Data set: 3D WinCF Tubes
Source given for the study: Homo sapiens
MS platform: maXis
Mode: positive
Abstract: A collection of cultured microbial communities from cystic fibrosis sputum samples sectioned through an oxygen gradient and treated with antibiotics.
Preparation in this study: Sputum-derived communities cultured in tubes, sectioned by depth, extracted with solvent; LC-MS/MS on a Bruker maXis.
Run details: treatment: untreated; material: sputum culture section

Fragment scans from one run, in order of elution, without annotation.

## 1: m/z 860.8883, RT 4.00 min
-----
857.4204 999
120.0746 821
857.2807 801
855.6926 772
687.0204 762
112.0831 712
400.9848 683
856.7220 672
136.0780 653
847.2645 643
159.0950 603
313.1615 574
681.0831 574
136.0594 564
827.1571 564
846.4200 564
293.1489 544
860.8829 544
-----

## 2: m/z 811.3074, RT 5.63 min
-----
425.1362 999
426.1352 488
427.1387 144
428.1403 76
425.0266 68
82.9447 64
425.0840 61
219.0604 59
148.0354 57
748.3422 57
177.1112 55
727.5692 55
674.8253 54
184.0967 52
201.0805 52
564.0889 50
536.7805 47
120.9606 46
-----

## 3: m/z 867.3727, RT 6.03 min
-----
453.1682 999
454.1724 253
455.1701 152
437.1895 82
456.1717 64
453.2399 44
440.9063 34
139.0417 34
446.1644 32
-----

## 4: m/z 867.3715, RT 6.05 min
-----
453.1681 999
454.1700 438
455.1681 111
437.1926 77
438.1943 41
456.1678 32
-----

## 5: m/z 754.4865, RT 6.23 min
-----
437.1930 999
438.1959 289
184.0726 136
516.3058 115
189.0848 100
189.0028 94
391.4333 90
632.1914 86
361.2682 84
491.8108 81
589.3935 80
592.8684 75
216.9268 74
561.4530 74
279.3008 72
495.9058 72
388.9164 71
551.6893 71
-----

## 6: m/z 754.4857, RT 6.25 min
-----
437.1932 999
438.1944 388
184.0744 162
439.1972 137
477.1198 128
397.1968 116
663.2527 102
492.8481 98
338.3176 97
362.2435 97
385.1276 97
468.2989 97
377.9445 95
351.9102 93
479.1670 93
608.3167 93
544.9688 91
155.0834 90
-----

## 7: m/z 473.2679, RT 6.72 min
-----
433.2320 999
415.2194 354
313.2767 114
449.1968 93
434.2329 85
428.2416 84
120.9598 83
392.0037 79
431.7040 79
315.2791 75
119.0855 73
455.3421 72
176.2261 69
318.1942 69
355.0715 67
371.9662 64
146.0042 63
175.1537 62
-----

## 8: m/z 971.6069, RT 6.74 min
-----
518.3223 999
519.3232 284
104.1057 213
496.3382 211
459.2519 136
497.3355 115
478.3340 92
184.1105 91
349.1560 87
105.1046 81
520.3211 78
522.4311 75
149.8601 70
459.2917 69
466.5538 63
827.7123 63
184.0646 62
324.8384 62
-----

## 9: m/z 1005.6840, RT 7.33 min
-----
526.2903 999
524.3729 711
482.3230 609
527.2935 341
184.0710 326
525.3809 326
341.3048 183
504.3038 167
526.3681 137
941.5491 136
505.3113 128
464.3127 126
879.4781 119
1002.5791 119
483.3223 105
547.3867 103
1003.7076 96
613.2096 91
-----

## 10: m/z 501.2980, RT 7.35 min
-----
461.2643 999
443.2527 129
341.3047 123
462.2700 112
145.9943 59
444.2570 51
498.3755 44
95.0859 33
-----

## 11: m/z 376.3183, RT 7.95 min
-----
182.0841 999
376.3143 702
121.0657 445
336.6852 368
195.1521 357
199.1658 335
102.1100 324
331.2073 313
340.2178 307
131.0789 285
195.0938 280
175.1435 274
183.1085 274
311.2862 274
185.1099 269
256.2343 263
356.7558 236
246.2186 230
-----

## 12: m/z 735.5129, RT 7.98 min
-----
184.0735 999
563.5035 386
549.4857 334
564.5074 317
592.5323 158
313.2718 133
591.5377 132
167.9784 128
369.3336 121
464.1354 118
471.2802 118
258.1566 114
147.8857 109
577.5261 109
95.0801 107
353.2725 106
551.5051 106
733.5609 106
-----

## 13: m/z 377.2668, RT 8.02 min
-----
182.0798 999
377.2707 945
235.1239 719
179.0854 698
89.0553 666
177.1037 655
181.0701 634
277.1263 623
375.3369 612
133.0849 601
161.9533 580
293.2686 569
270.0540 548
136.9337 526
195.1189 516
331.3089 494
195.0920 483
225.1190 483
-----

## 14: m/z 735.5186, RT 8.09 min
-----
184.0728 999
185.0747 186
563.4990 163
564.5070 114
565.5070 82
311.2529 72
233.2298 70
195.0021 67
520.5337 67
219.1726 65
549.4894 63
325.2681 62
678.3422 62
136.0456 61
282.2756 61
379.3678 61
617.5290 60
111.1106 58
-----

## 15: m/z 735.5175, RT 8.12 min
-----
184.0723 999
563.5003 541
140.0644 269
251.2350 232
82.0618 133
349.9101 119
109.0975 108
98.9844 98
111.0769 98
138.9123 98
549.4857 98
505.6833 95
151.1480 93
591.5221 93
194.9935 92
647.3351 92
233.2148 89
278.9189 89
-----

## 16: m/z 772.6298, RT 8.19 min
-----
184.0729 999
592.5630 243
195.0015 240
574.5541 216
627.5198 164
264.2693 145
461.2829 145
249.2502 130
754.6089 129
593.5730 118
345.2408 108
441.2893 102
562.5504 100
633.5781 100
397.3827 98
424.7811 97
462.2812 97
563.2635 97
-----

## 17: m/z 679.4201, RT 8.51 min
-----
679.4183 999
537.4896 195
184.0729 158
538.4952 120
265.2717 94
551.3262 87
677.5045 75
472.2323 65
296.2787 64
495.2682 63
490.2658 59
283.0212 58
205.2005 57
238.1880 57
111.1128 57
677.4202 57
198.0845 55
607.3909 54
-----

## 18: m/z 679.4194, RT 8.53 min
-----
679.4199 999
184.0742 134
264.2706 73
663.4482 64
267.1742 62
537.4824 56
677.5026 55
348.2584 54
353.2645 54
379.2837 54
551.3256 54
325.1934 52
519.5142 51
101.0523 50
125.1262 50
536.5217 50
538.4966 50
537.4365 49
-----

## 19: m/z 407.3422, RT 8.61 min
-----
407.3421 999
182.0836 134
184.0726 122
195.0963 91
264.2656 89
124.9982 64
265.2715 64
265.1565 38
216.0320 35
278.1508 34
195.1325 33
180.1348 32
196.0934 32
324.2153 32
139.0038 32
251.1494 32
148.9561 31
259.1444 31
-----

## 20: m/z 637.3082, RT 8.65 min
-----
581.2424 999
264.2677 411
525.1843 410
582.2390 324
337.0234 310
637.3035 265
393.0852 264
469.1215 150
147.1182 142
583.2500 141
117.8676 130
95.0811 125
300.2990 125
604.6848 125
99.0757 121
394.0914 121
268.9478 119
581.3201 119
-----

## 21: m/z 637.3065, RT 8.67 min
-----
581.2438 999
525.1786 426
393.0853 373
582.2439 351
637.3112 223
264.2658 176
394.0889 172
337.0246 171
526.1753 151
184.0658 133
83.0445 95
148.1204 90
339.3311 90
215.0778 89
313.2780 89
144.0623 87
296.1143 87
61.9102 86
-----

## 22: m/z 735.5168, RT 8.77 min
-----
184.0730 999
563.5015 393
140.0647 235
565.4994 195
564.5057 159
313.2801 148
185.0773 141
145.9968 116
599.5113 114
591.5689 113
118.0879 99
124.9972 99
233.2277 99
283.0648 95
149.1700 92
211.2095 92
183.8654 91
265.2476 91
-----

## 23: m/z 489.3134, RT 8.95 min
-----
489.3134 999
154.0775 73
264.2706 73
86.0938 72
146.9832 70
240.1031 67
312.2411 66
195.0301 64
206.1869 64
230.1244 63
346.0248 62
123.0380 61
136.0782 60
147.0482 60
430.2950 59
471.2846 57
213.0885 55
267.1383 55
-----

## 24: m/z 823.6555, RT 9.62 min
-----
423.3222 999
184.0722 588
639.4943 444
763.4860 354
424.3365 349
640.4999 340
86.0923 299
441.3358 272
764.5950 242
578.5098 237
765.6095 195
442.3389 185
765.5102 184
146.9767 178
763.5548 158
425.3226 156
764.4971 154
823.6519 145
-----

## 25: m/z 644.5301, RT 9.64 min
-----
644.5307 999
264.2690 254
587.4172 189
477.3127 159
587.4847 159
375.0785 150
642.5552 143
206.0554 139
473.2717 139
191.1297 137
431.3163 135
116.9993 132
244.1704 132
205.0823 130
267.1250 130
544.4165 130
283.1232 128
585.3937 126
-----

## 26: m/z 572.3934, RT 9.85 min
-----
572.3926 999
460.2664 376
400.2540 317
248.1237 302
512.3692 215
570.5609 165
202.1204 159
461.2719 157
249.1272 156
288.1208 145
133.0803 134
266.1361 129
240.0538 125
177.1196 118
81.0673 116
164.1081 116
251.1276 114
487.3124 112
-----

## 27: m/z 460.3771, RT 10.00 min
-----
460.3770 999
418.3322 481
419.3304 239
110.1427 146
125.0783 118
186.0011 118
392.3435 115
260.1924 111
119.0816 107
458.4774 98
177.1066 96
342.7641 96
420.3358 96
457.3564 96
305.2350 94
195.0053 89
193.1305 87
376.2159 87
-----

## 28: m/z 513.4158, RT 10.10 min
-----
513.4160 999
256.2672 153
388.3620 153
205.1328 147
175.0810 125
344.1832 125
195.0029 119
416.3647 119
360.2915 115
134.0894 113
210.1800 113
234.9997 113
426.2963 111
511.3538 111
114.0980 107
184.0708 107
177.1122 105
205.1074 105
-----

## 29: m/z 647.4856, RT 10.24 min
-----
647.4855 999
335.2151 166
644.5397 145
644.5924 116
423.3322 112
645.4688 112
252.2658 109
199.1657 108
239.2411 106
466.2919 104
113.0911 103
303.1610 103
645.5202 96
177.1061 95
336.2219 93
94.0613 91
372.9448 91
630.6036 90
-----

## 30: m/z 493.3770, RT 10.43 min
-----
405.3251 999
433.3197 603
434.3206 317
451.3310 287
452.3351 214
406.3279 199
454.3222 179
407.3338 158
365.1638 143
253.0398 134
454.3596 103
309.0988 100
188.0607 97
378.2173 96
208.1257 94
280.2975 91
307.1010 91
337.0888 90
-----

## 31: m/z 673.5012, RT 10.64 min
-----
673.5017 999
671.4873 256
119.0854 235
203.1331 154
134.1054 145
109.0959 141
265.2577 137
549.3317 130
615.4889 130
353.2250 126
177.1120 120
257.2607 120
229.2030 117
339.2864 117
312.2559 115
319.2248 111
336.2340 109
239.2296 105
-----

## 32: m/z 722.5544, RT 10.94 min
-----
722.5537 999
542.4893 338
666.4852 287
578.5245 212
543.5028 156
86.0921 154
120.9677 141
585.4855 141
121.0858 137
579.5219 137
667.4965 133
164.0103 131
503.5022 129
551.5098 123
561.5121 123
680.4586 123
441.2493 118
605.5541 118
-----

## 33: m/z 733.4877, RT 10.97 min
-----
733.4814 999
184.0746 989
195.0032 257
279.0905 252
591.5390 239
730.5079 229
83.9659 209
185.0717 197
177.1599 187
731.5295 187
731.5979 182
185.1351 179
239.0917 174
429.3267 174
606.4625 172
297.0963 169
591.5193 169
269.1052 167
-----

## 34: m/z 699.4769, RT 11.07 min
-----
184.0731 999
631.4880 360
642.5057 311
641.5077 276
641.6155 196
632.4917 163
101.0745 160
520.5017 153
566.5730 153
233.1777 148
266.2851 146
87.0391 139
151.9240 139
349.2464 139
353.3111 139
631.5448 139
237.2201 137
145.0834 134
-----

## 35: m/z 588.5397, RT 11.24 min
-----
588.5369 999
269.0037 281
55.9868 252
87.0428 244
194.9943 222
262.0654 219
218.9319 208
347.2578 208
546.3585 204
545.3661 197
586.3499 197
257.1618 193
383.2038 193
585.5607 193
586.5891 193
214.0912 182
370.3784 179
343.7440 171
-----

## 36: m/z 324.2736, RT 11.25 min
-----
324.2719 999
99.0104 150
112.0212 150
236.9383 113
178.0948 109
100.0239 102
266.1909 100
211.1434 97
99.9007 88
269.1537 88
224.1511 86
143.0742 83
284.1934 81
285.1358 81
198.1436 80
241.1211 80
107.0623 77
114.0193 77
-----

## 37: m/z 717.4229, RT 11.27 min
-----
497.2781 999
498.2843 282
577.5174 200
578.5236 195
576.4995 162
151.1095 106
717.4241 96
184.0791 89
441.2170 83
575.4960 83
364.1774 82
579.5226 75
646.5513 75
265.2469 68
436.3172 64
575.9393 62
645.5391 62
363.3296 61
-----

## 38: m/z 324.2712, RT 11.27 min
-----
324.2716 999
99.0113 141
98.0000 96
104.0069 95
184.0887 89
112.0200 87
110.0798 82
165.0718 81
100.0199 77
196.1166 74
147.0527 72
273.3069 72
262.2478 66
147.0865 64
158.0705 64
225.1125 61
210.1270 57
268.1425 57
-----

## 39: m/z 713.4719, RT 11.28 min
-----
497.2778 999
645.5449 385
363.1715 375
419.2340 332
193.1559 266
575.5016 233
475.2994 231
165.0882 194
194.1550 177
573.4916 169
497.3481 159
342.2296 155
189.1586 152
646.5531 152
181.1231 146
655.5186 146
643.5266 144
103.1168 142
-----

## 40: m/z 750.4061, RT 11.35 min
-----
709.3776 999
251.0922 507
748.5004 281
710.3852 263
747.5026 213
184.0682 192
748.5468 178
164.0042 174
689.4954 174
711.3835 158
425.1066 155
709.4554 155
611.5513 144
680.4016 144
268.9810 137
713.3909 137
261.2360 135
269.1070 130
-----

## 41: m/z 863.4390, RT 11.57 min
-----
863.4377 999
119.0826 443
428.2525 231
427.2502 164
794.4856 149
725.5711 142
749.5411 135
429.2509 132
430.2623 132
555.4427 104
129.0548 103
726.5540 101
210.1106 99
439.2223 99
397.9471 97
121.0289 96
169.0783 96
418.2285 96
-----

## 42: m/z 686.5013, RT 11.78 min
-----
101.0676 999
684.5974 205
102.0689 175
587.4386 162
616.5557 149
181.0483 140
360.0294 135
157.1197 133
539.3122 133
99.1051 125
314.3023 125
124.0829 120
626.5266 120
582.5608 118
682.5831 118
170.0275 116
226.9356 114
352.1858 111
-----

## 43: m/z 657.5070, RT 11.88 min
-----
657.5082 999
319.2196 160
339.2894 145
317.2101 139
184.0730 114
197.2266 100
337.2710 87
653.4456 87
449.2177 84
488.3708 84
602.5312 82
655.6934 81
308.2010 76
549.4287 76
655.4237 75
149.1481 73
532.2462 73
183.1357 72
-----

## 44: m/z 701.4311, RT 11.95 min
-----
184.0723 999
645.3695 936
646.3710 461
682.6370 205
647.3771 128
119.9377 108
645.5133 108
265.1700 105
661.5194 103
688.4297 102
228.1608 97
513.2731 94
106.0588 90
285.0143 87
299.0610 85
126.0619 84
133.0827 82
228.1438 82
-----

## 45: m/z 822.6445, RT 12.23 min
-----
822.6461 999
819.6104 155
369.3272 130
808.6658 125
760.4843 115
146.9739 111
282.2732 111
327.2408 104
376.1893 98
360.3327 94
646.6215 94
820.6331 91
264.2745 89
691.4277 89
762.5344 86
756.5886 84
812.0401 83
678.5515 79
-----

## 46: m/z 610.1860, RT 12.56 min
-----
355.0685 999
299.0622 789
281.0542 378
357.0723 333
285.0134 328
221.0859 290
239.0954 258
264.2691 250
419.9947 245
416.0407 225
610.1786 213
267.0036 185
50.0091 183
310.3175 183
356.0688 180
269.0106 165
211.0542 163
329.3288 160
-----

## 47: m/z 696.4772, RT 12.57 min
-----
560.5042 999
561.5018 423
562.4976 168
369.3467 164
80.9494 138
90.9718 138
312.2984 138
317.3172 134
563.5137 134
597.4788 130
250.2567 125
257.0379 123
269.9896 123
135.1203 121
475.7202 121
645.5849 121
411.0282 117
471.0191 117
-----

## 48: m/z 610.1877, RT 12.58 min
-----
355.0705 999
285.0105 487
356.0755 427
239.0971 329
221.0858 325
266.9987 241
299.0630 207
286.0094 203
418.9992 198
147.0646 191
287.0063 188
240.0930 182
415.0401 177
281.0516 175
300.0611 170
371.0985 159
264.2704 158
344.9806 143
-----

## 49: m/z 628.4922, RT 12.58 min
-----
560.5041 999
561.5095 359
562.5148 113
313.2717 76
429.3894 70
355.2879 56
601.4030 56
235.1192 53
559.5469 53
560.6101 52
372.1610 51
208.1882 50
288.2504 47
528.4860 47
613.6617 47
625.5716 46
626.5764 46
157.1185 45
-----

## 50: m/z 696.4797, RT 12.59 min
-----
560.5065 999
561.5054 941
562.5110 238
512.7029 204
377.3676 142
233.2301 140
694.6277 125
202.0728 123
561.2551 121
564.3628 119
694.5353 115
149.1295 113
281.2466 113
283.1533 113
344.8594 113
632.5815 108
226.9613 106
292.2635 106
-----

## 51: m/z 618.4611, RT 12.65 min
-----
560.4982 999
561.5046 343
615.4082 144
616.5746 124
615.5878 106
134.0960 101
562.5085 101
125.0818 96
278.1270 93
239.0942 91
82.9414 89
300.3269 88
561.5831 88
547.4554 84
561.8413 84
157.0978 82
247.1527 77
338.3073 77
-----

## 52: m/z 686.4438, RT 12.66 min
-----
560.5030 999
561.5039 412
562.5103 216
89.0554 149
120.9610 135
90.0525 133
560.1840 133
513.4074 131
483.4287 129
683.5758 127
378.2970 123
684.5870 121
313.2646 119
397.3522 119
196.0950 117
326.9673 117
557.0034 115
197.1124 113
-----

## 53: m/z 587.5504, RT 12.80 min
-----
587.5464 999
303.7989 230
519.2702 204
158.9570 200
425.4011 200
279.0791 194
303.9652 177
286.9780 171
291.1383 171
585.5770 171
117.0533 164
584.5409 164
249.9857 155
140.0397 141
142.0937 138
162.0496 135
193.9823 135
290.8365 135
-----

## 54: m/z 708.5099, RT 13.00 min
-----
551.3273 999
607.3922 932
663.4565 756
495.2634 663
608.3926 492
552.3314 293
664.4537 213
496.2690 178
184.0736 158
440.2025 133
591.4897 126
665.4666 100
663.5596 99
155.0139 66
418.2108 62
687.4724 62
664.1434 60
704.5069 59
-----

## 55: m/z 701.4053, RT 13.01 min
-----
184.0716 999
701.4054 228
185.0783 129
563.5073 92
262.2384 87
284.1489 83
279.2744 74
617.5733 74
177.1194 72
96.9814 69
551.3117 68
234.1796 64
216.1810 62
633.5722 62
511.4397 59
641.4873 59
162.1327 57
273.2579 57
-----

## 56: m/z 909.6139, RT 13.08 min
-----
247.1664 999
249.1573 347
248.1692 326
124.0839 265
247.1978 168
125.0794 146
137.0795 144
852.6153 140
218.9198 134
763.4939 128
715.2700 115
627.7028 113
230.1456 107
740.5189 107
245.1362 103
680.4518 103
158.9644 97
623.4767 97
-----
